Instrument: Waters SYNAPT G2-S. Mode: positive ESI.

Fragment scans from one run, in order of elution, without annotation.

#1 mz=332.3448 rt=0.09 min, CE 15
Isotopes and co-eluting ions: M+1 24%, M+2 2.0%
- BIG PEAKS (over 25%): 332.345,240.274
- MID-SIZE PEAKS (5 to 25%): 91.050,241.279
- SMALL PEAKS (up to 5%): 241.274,92.054

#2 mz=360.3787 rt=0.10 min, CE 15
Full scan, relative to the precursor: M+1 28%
- BIG PEAKS (over 25%): 360.379,268.307
- MID-SIZE PEAKS (5 to 25%): 91.051,269.310
- SMALL PEAKS (up to 5%): 327.985,270.319,334.241,253.954

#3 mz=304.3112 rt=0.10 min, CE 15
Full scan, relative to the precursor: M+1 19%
- BIG PEAKS (over 25%): 304.312,212.241,91.051
- MID-SIZE PEAKS (5 to 25%): 58.060
- SMALL PEAKS (up to 5%): 266.026,250.976,136.980,272.130,242.136,293.816,76.899,249.198,208.978,174.089,290.271,92.052,129.070,213.245

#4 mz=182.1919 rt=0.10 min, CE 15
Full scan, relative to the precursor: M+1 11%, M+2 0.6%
- BIG PEAKS (over 25%): 182.192,115.051
- MID-SIZE PEAKS (5 to 25%): 136.076,55.050,128.961

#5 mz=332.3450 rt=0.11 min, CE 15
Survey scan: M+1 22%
- BIG PEAKS (over 25%): 332.345,240.274
- MID-SIZE PEAKS (5 to 25%): 91.050,241.278

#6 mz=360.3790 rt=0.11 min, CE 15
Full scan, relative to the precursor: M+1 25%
- BIG PEAKS (over 25%): 360.379,268.309
- MID-SIZE PEAKS (5 to 25%): 91.051,269.310
- SMALL PEAKS (up to 5%): 112.045,270.310

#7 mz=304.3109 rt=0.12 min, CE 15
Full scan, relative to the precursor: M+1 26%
- BIG PEAKS (over 25%): 304.310,212.242
- MID-SIZE PEAKS (5 to 25%): 91.050,92.055
- SMALL PEAKS (up to 5%): 99.076,214.249,205.132,215.251,250.969,250.978,213.856,136.112,140.111,213.243,267.004

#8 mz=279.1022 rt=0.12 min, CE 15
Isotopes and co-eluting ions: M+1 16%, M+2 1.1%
- BIG PEAKS (over 25%): 201.049,279.101,202.052
- MID-SIZE PEAKS (5 to 25%): 173.052,129.068,77.034,171.034
- SMALL PEAKS (up to 5%): 128.060,139.096,133.018,153.070

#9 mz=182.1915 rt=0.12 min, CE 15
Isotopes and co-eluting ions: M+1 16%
- BIG PEAKS (over 25%): 182.194
- MID-SIZE PEAKS (5 to 25%): 165.091,100.108,98.960,141.921,79.049,141.967

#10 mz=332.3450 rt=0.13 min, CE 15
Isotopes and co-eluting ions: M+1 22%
- BIG PEAKS (over 25%): 332.345,240.275
- MID-SIZE PEAKS (5 to 25%): 91.051,241.278
- SMALL PEAKS (up to 5%): 92.054

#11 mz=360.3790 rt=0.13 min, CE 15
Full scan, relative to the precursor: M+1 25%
- BIG PEAKS (over 25%): 360.378,268.308
- MID-SIZE PEAKS (5 to 25%): 91.051
- SMALL PEAKS (up to 5%): 133.064,269.311,121.075

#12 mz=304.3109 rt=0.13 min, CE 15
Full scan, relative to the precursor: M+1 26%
- BIG PEAKS (over 25%): 304.312,212.241
- MID-SIZE PEAKS (5 to 25%): 91.051,92.055
- SMALL PEAKS (up to 5%): 267.004,170.190,214.248,145.098,166.107,250.976,212.264,248.993,139.027,263.138

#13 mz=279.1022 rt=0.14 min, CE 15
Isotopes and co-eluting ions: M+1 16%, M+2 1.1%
- BIG PEAKS (over 25%): 201.049,279.104
- MID-SIZE PEAKS (5 to 25%): 173.051,183.039,154.074,171.035,202.055,171.041
- SMALL PEAKS (up to 5%): 129.068

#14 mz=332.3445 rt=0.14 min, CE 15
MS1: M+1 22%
- BIG PEAKS (over 25%): 332.345,240.274
- MID-SIZE PEAKS (5 to 25%): 91.050,241.279
- SMALL PEAKS (up to 5%): 92.053

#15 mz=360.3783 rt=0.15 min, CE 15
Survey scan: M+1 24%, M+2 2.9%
- BIG PEAKS (over 25%): 360.379,268.309
- MID-SIZE PEAKS (5 to 25%): 91.050,269.309
- SMALL PEAKS (up to 5%): 269.318,270.315,233.159,220.115,230.807

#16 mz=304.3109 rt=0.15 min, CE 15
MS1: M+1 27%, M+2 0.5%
- BIG PEAKS (over 25%): 304.310,212.242,91.051
- MID-SIZE PEAKS (5 to 25%): 213.244,268.899
- SMALL PEAKS (up to 5%): 288.279,163.153,176.028,58.058,203.086

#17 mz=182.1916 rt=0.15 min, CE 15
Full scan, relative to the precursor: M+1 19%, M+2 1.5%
- BIG PEAKS (over 25%): 182.192,101.105,100.891,126.126,136.926,110.069,170.073,118.037,111.951,151.049
- MID-SIZE PEAKS (5 to 25%): 86.984

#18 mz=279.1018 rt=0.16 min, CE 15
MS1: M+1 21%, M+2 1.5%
- BIG PEAKS (over 25%): 201.049,279.104
- MID-SIZE PEAKS (5 to 25%): 202.052,173.052,171.033,183.039
- SMALL PEAKS (up to 5%): 171.038,122.997,154.079,205.097,224.947

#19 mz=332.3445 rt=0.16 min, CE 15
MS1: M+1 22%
- BIG PEAKS (over 25%): 332.345,240.275
- MID-SIZE PEAKS (5 to 25%): 91.050,241.277

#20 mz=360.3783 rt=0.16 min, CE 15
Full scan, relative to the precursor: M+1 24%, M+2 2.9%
- BIG PEAKS (over 25%): 360.378,268.308
- MID-SIZE PEAKS (5 to 25%): 91.051,269.313
- SMALL PEAKS (up to 5%): 351.180,330.065,92.052,273.137

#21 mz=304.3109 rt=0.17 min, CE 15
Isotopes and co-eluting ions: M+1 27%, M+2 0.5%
- BIG PEAKS (over 25%): 304.310,212.241,91.050
- MID-SIZE PEAKS (5 to 25%): 213.247,175.098
- SMALL PEAKS (up to 5%): 245.167,267.006,216.138,153.111,94.060,249.989,105.064,162.102,203.092

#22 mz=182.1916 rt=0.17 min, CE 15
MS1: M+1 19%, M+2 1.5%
- BIG PEAKS (over 25%): 153.112,182.194,83.080,110.068,157.066,139.095,169.071,95.056,73.949,100.112,138.064
- MID-SIZE PEAKS (5 to 25%): 99.955,182.188,71.055,105.950

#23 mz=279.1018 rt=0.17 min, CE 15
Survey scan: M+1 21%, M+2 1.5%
- BIG PEAKS (over 25%): 201.048,279.102
- MID-SIZE PEAKS (5 to 25%): 202.050,173.052,123.000
- SMALL PEAKS (up to 5%): 171.041,170.028,141.067,157.017,154.080,234.978,183.041

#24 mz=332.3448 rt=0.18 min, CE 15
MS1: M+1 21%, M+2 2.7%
- BIG PEAKS (over 25%): 332.345,240.274
- MID-SIZE PEAKS (5 to 25%): 91.050,241.279

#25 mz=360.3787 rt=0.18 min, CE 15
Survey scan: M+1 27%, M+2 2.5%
- BIG PEAKS (over 25%): 360.379
- MID-SIZE PEAKS (5 to 25%): 268.311,268.305,91.050,269.313
- SMALL PEAKS (up to 5%): 265.035,176.141,270.316,154.195,255.102,320.381,206.158,262.784,230.961,243.116,214.874,92.055,268.917

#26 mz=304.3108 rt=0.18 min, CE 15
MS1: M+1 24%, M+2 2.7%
- BIG PEAKS (over 25%): 304.311,212.242,91.051
- MID-SIZE PEAKS (5 to 25%): 213.248,164.923
- SMALL PEAKS (up to 5%): 115.117,252.956,265.025,58.060,228.056,136.111,222.173,178.963,265.030,212.841,92.052,225.108,253.139

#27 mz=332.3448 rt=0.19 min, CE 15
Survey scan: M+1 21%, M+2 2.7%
- BIG PEAKS (over 25%): 332.345,240.275
- MID-SIZE PEAKS (5 to 25%): 91.051,241.278
- SMALL PEAKS (up to 5%): 92.054

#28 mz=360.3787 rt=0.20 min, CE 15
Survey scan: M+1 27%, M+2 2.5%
- BIG PEAKS (over 25%): 360.379,268.307
- MID-SIZE PEAKS (5 to 25%): 91.050,269.311
- SMALL PEAKS (up to 5%): 269.317,270.312,192.115,92.053

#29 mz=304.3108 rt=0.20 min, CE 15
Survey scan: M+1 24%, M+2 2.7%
- BIG PEAKS (over 25%): 304.312,212.242,91.050
- MID-SIZE PEAKS (5 to 25%): 267.005,93.060,151.095
- SMALL PEAKS (up to 5%): 288.242,191.036,213.243,58.060,259.319,219.187,136.048,272.015,89.034,250.967,131.085,164.860

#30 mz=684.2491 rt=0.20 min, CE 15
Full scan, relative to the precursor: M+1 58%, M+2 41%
- BIG PEAKS (over 25%): 341.031,429.112,684.251,281.059,355.083
- MID-SIZE PEAKS (5 to 25%): 430.111,267.007,431.108,207.035,147.063,268.008,342.030,221.086,342.038,282.064,221.092,343.031,356.087

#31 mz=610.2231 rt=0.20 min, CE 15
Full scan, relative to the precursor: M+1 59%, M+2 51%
- BIG PEAKS (over 25%): 355.085,281.062,356.086,267.008,221.090,357.085
- MID-SIZE PEAKS (5 to 25%): 282.059,384.975,73.043,610.222,147.064,401.003,266.024,323.908,357.152,326.985,268.007,401.994

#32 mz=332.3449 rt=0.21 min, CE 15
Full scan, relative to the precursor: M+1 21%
- BIG PEAKS (over 25%): 332.345,240.275
- MID-SIZE PEAKS (5 to 25%): 91.051,241.279
- SMALL PEAKS (up to 5%): 92.054

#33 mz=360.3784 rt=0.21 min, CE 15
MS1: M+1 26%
- BIG PEAKS (over 25%): 360.378,268.309
- MID-SIZE PEAKS (5 to 25%): 91.050,269.315
- SMALL PEAKS (up to 5%): 270.321,136.114,340.849,81.064

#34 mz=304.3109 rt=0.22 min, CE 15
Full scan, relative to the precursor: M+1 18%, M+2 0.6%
- BIG PEAKS (over 25%): 304.310,212.241,91.051
- MID-SIZE PEAKS (5 to 25%): 213.243
- SMALL PEAKS (up to 5%): 272.187,92.054,150.163,93.065,268.146,230.255,161.133,266.999,266.020,174.093,250.978,216.092,269.261,95.081

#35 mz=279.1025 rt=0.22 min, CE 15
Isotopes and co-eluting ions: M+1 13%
- BIG PEAKS (over 25%): 201.051,279.103
- MID-SIZE PEAKS (5 to 25%): 173.053,202.053,263.223,174.058
- SMALL PEAKS (up to 5%): 171.040,136.089,152.063,95.002,179.007

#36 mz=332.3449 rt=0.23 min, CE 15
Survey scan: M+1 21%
- BIG PEAKS (over 25%): 332.346,240.274
- MID-SIZE PEAKS (5 to 25%): 91.051,241.278
- SMALL PEAKS (up to 5%): 92.054

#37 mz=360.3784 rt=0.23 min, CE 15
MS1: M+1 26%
- BIG PEAKS (over 25%): 360.378,268.308
- MID-SIZE PEAKS (5 to 25%): 91.050,269.311
- SMALL PEAKS (up to 5%): 174.085,219.019

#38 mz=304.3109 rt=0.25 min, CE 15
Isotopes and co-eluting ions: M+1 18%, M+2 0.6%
- BIG PEAKS (over 25%): 304.311,212.241
- MID-SIZE PEAKS (5 to 25%): 91.050,213.243
- SMALL PEAKS (up to 5%): 135.093,212.051,212.221,233.104,250.976,204.178,267.138,290.134,178.963,252.126

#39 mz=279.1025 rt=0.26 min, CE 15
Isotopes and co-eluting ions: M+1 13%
- BIG PEAKS (over 25%): 201.049,279.102
- MID-SIZE PEAKS (5 to 25%): 202.053,173.049,77.037,170.029,183.036,154.079,219.063
- SMALL PEAKS (up to 5%): 173.055,77.034,203.055,133.021,149.023,171.041,133.100

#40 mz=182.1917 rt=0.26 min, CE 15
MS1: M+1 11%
- BIG PEAKS (over 25%): 182.192,135.024,111.025,128.056,82.047,137.104
- MID-SIZE PEAKS (5 to 25%): 166.981

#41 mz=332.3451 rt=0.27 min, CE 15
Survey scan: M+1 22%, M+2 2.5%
- BIG PEAKS (over 25%): 332.345,240.275
- MID-SIZE PEAKS (5 to 25%): 91.051,241.278
- SMALL PEAKS (up to 5%): 92.053

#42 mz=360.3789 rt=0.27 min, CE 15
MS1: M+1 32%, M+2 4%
- BIG PEAKS (over 25%): 360.379,268.307
- MID-SIZE PEAKS (5 to 25%): 91.050,269.310
- SMALL PEAKS (up to 5%): 270.315,92.054,307.370,306.134,272.264

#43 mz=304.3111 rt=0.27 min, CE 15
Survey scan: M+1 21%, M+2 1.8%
- BIG PEAKS (over 25%): 304.310,212.241,91.051
- MID-SIZE PEAKS (5 to 25%): 265.026,213.246,250.974
- SMALL PEAKS (up to 5%): 58.059,157.043,151.102,94.036,186.074,290.063,222.939,264.242,214.243,65.033,220.922,162.971

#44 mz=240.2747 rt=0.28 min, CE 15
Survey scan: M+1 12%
- BIG PEAKS (over 25%): 240.275
- MID-SIZE PEAKS (5 to 25%): 78.021,210.079,199.103,141.067,186.048,101.947,83.960,200.100,98.971
- SMALL PEAKS (up to 5%): 157.972,192.176,149.107,165.056,213.091,153.089,195.030

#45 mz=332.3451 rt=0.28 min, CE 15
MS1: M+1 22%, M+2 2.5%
- BIG PEAKS (over 25%): 332.345,240.274
- MID-SIZE PEAKS (5 to 25%): 91.050,241.278

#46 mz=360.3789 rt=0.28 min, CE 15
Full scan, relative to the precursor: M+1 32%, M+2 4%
- BIG PEAKS (over 25%): 360.378,268.308
- MID-SIZE PEAKS (5 to 25%): 91.051,269.312
- SMALL PEAKS (up to 5%): 337.111,269.318,209.102

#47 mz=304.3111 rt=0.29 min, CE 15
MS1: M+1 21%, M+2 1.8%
- BIG PEAKS (over 25%): 304.311,212.242
- MID-SIZE PEAKS (5 to 25%): 91.050,92.053
- SMALL PEAKS (up to 5%): 58.060,266.028,259.193,213.240,132.075,207.017,194.080,290.163,213.059,213.248

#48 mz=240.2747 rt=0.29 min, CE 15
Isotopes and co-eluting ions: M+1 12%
- BIG PEAKS (over 25%): 240.275
- MID-SIZE PEAKS (5 to 25%): 103.952,182.116,209.134,110.949,189.118,212.134,175.087,96.064,155.088
- SMALL PEAKS (up to 5%): 135.066,95.055,168.058,184.031,173.084,187.040,138.061,62.926

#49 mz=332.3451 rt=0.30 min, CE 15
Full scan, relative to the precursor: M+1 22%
- BIG PEAKS (over 25%): 332.345,240.274
- MID-SIZE PEAKS (5 to 25%): 91.050,241.277
- SMALL PEAKS (up to 5%): 92.054

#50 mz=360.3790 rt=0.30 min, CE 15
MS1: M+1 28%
- BIG PEAKS (over 25%): 360.379,268.308
- MID-SIZE PEAKS (5 to 25%): 91.050
- SMALL PEAKS (up to 5%): 269.310,67.001,241.126,325.007,313.353,184.202,269.318,311.147

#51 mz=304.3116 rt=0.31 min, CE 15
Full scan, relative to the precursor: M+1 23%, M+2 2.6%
- BIG PEAKS (over 25%): 304.312,212.241,213.246
- MID-SIZE PEAKS (5 to 25%): 91.050,222.940,250.973,297.971
- SMALL PEAKS (up to 5%): 151.027,224.990,232.176,95.068,212.843,260.002,128.056,281.175,273.098,72.091,92.054

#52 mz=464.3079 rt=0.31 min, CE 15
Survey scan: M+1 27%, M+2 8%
- BIG PEAKS (over 25%): 464.311,339.279,321.266,126.021,201.166,215.183,147.115
- MID-SIZE PEAKS (5 to 25%): 105.066,159.116,211.151,144.096,108.009,133.100,126.017,222.087,93.065,208.067,309.855

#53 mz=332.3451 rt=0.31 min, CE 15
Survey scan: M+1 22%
- BIG PEAKS (over 25%): 332.345,240.274
- MID-SIZE PEAKS (5 to 25%): 91.050,241.277

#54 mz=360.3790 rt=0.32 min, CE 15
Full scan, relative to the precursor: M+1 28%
- BIG PEAKS (over 25%): 360.379,268.307
- MID-SIZE PEAKS (5 to 25%): 91.050,269.307
- SMALL PEAKS (up to 5%): 269.315,278.160,92.053,226.259

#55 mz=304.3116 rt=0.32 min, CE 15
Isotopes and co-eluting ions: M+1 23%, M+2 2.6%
- BIG PEAKS (over 25%): 304.311,212.240,91.051
- MID-SIZE PEAKS (5 to 25%): 212.245,213.246,157.066,213.240
- SMALL PEAKS (up to 5%): 91.088,182.119,121.023,136.089,128.054,65.033,267.008,288.086,289.178,140.059

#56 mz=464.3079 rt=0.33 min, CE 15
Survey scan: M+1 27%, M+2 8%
- BIG PEAKS (over 25%): 464.308,126.020,321.271
- MID-SIZE PEAKS (5 to 25%): 105.067,131.083,339.283,215.182,135.117,107.083,211.153,119.084,201.165,208.069,340.285,189.169,145.099,121.099,159.117

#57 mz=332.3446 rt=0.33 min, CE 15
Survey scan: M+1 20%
- BIG PEAKS (over 25%): 332.346,240.275
- MID-SIZE PEAKS (5 to 25%): 91.051,241.278
- SMALL PEAKS (up to 5%): 92.053

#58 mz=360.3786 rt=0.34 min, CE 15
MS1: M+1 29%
- BIG PEAKS (over 25%): 360.378,268.307
- MID-SIZE PEAKS (5 to 25%): 91.050,269.310
- SMALL PEAKS (up to 5%): 246.806,348.737,298.371,281.302

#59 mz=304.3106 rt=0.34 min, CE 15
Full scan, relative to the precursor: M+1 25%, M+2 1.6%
- BIG PEAKS (over 25%): 304.313,212.242
- MID-SIZE PEAKS (5 to 25%): 91.051,265.024,214.248
- SMALL PEAKS (up to 5%): 186.875,202.078,180.940,244.097,275.142,103.051,180.067,260.058,150.126,149.032,200.153,213.243,92.054

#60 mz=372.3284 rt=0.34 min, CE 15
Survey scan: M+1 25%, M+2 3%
- BIG PEAKS (over 25%): 372.328
- MID-SIZE PEAKS (5 to 25%): 341.026,85.024,313.253,264.201,177.105,84.077,119.061,144.099,256.721,355.290,239.184,101.057,228.099,267.007
- SMALL PEAKS (up to 5%): 273.195,274.997,339.014

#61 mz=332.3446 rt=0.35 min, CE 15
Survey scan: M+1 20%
- BIG PEAKS (over 25%): 332.345,240.275
- MID-SIZE PEAKS (5 to 25%): 91.050,241.278

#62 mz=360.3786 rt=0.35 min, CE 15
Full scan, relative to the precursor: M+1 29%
- BIG PEAKS (over 25%): 360.379,268.309
- MID-SIZE PEAKS (5 to 25%): 269.312,91.050
- SMALL PEAKS (up to 5%): 298.756,254.256,302.243

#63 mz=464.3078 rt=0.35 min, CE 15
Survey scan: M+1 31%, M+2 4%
- BIG PEAKS (over 25%): 464.306,339.283,126.019,201.168
- MID-SIZE PEAKS (5 to 25%): 215.176,133.099,95.082,229.162,119.083,105.066,239.183,208.065,147.116,321.267,135.115,215.185,131.083,321.273

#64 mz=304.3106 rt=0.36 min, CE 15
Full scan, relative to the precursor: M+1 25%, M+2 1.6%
- BIG PEAKS (over 25%): 304.312,212.241,91.050
- MID-SIZE PEAKS (5 to 25%): 213.249,285.277
- SMALL PEAKS (up to 5%): 169.103,204.134,230.865,164.922,241.855,213.239,65.032,248.992,218.145,81.067,92.054,249.982,299.138

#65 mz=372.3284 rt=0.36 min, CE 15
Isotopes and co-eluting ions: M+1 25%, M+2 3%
- BIG PEAKS (over 25%): 372.326,84.076
- MID-SIZE PEAKS (5 to 25%): 254.195,356.278,319.090,85.023,95.081,178.127,274.961,185.138,128.062,193.122,198.137,288.220,283.272,213.169,293.004,369.395

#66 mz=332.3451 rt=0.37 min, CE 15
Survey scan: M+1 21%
- BIG PEAKS (over 25%): 332.345,240.274
- MID-SIZE PEAKS (5 to 25%): 91.051,241.277
- SMALL PEAKS (up to 5%): 241.284,92.055

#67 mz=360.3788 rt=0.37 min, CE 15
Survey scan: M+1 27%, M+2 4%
- BIG PEAKS (over 25%): 360.379,268.308
- MID-SIZE PEAKS (5 to 25%): 91.051,269.313
- SMALL PEAKS (up to 5%): 228.109,151.036,209.852,119.085,201.097,135.095,245.267

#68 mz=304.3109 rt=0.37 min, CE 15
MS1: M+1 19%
- BIG PEAKS (over 25%): 304.311,212.242
- MID-SIZE PEAKS (5 to 25%): 91.050,213.247,213.241
- SMALL PEAKS (up to 5%): 285.217,250.977,250.969,265.031,178.079,220.129,164.950,221.782,233.202,105.066,251.907,288.335,121.914

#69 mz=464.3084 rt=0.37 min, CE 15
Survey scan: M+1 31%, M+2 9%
- BIG PEAKS (over 25%): 464.305,339.284,215.183,126.021,183.120,177.128,340.288
- MID-SIZE PEAKS (5 to 25%): 119.082,188.152,149.132,170.105,225.172,229.165,302.152,95.085,308.309,263.113,239.183

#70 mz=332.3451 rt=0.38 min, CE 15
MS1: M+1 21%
- BIG PEAKS (over 25%): 332.345,240.275
- MID-SIZE PEAKS (5 to 25%): 91.051,241.277
- SMALL PEAKS (up to 5%): 58.060,92.055

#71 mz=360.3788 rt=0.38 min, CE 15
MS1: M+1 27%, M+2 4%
- BIG PEAKS (over 25%): 360.377,268.308
- MID-SIZE PEAKS (5 to 25%): 91.051,269.311
- SMALL PEAKS (up to 5%): 92.053,349.147,260.179,241.284,117.067,181.197

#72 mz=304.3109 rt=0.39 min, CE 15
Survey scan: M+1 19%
- BIG PEAKS (over 25%): 304.310,212.242,91.050
- MID-SIZE PEAKS (5 to 25%): 213.246,249.992,203.092
- SMALL PEAKS (up to 5%): 81.066,230.253,186.056,58.052,205.107,96.052,84.077,175.099,239.083,227.018,65.034,90.901

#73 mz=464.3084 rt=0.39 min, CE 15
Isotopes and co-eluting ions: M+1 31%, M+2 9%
- BIG PEAKS (over 25%): 126.019,339.290,339.282,464.312,215.181,163.114
- MID-SIZE PEAKS (5 to 25%): 251.190,322.274,243.179,91.051,201.170,190.132,161.129,215.153,173.131,199.150,229.164,328.171

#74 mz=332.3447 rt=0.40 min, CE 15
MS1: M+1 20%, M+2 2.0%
- BIG PEAKS (over 25%): 332.345,240.275
- MID-SIZE PEAKS (5 to 25%): 91.051,241.277
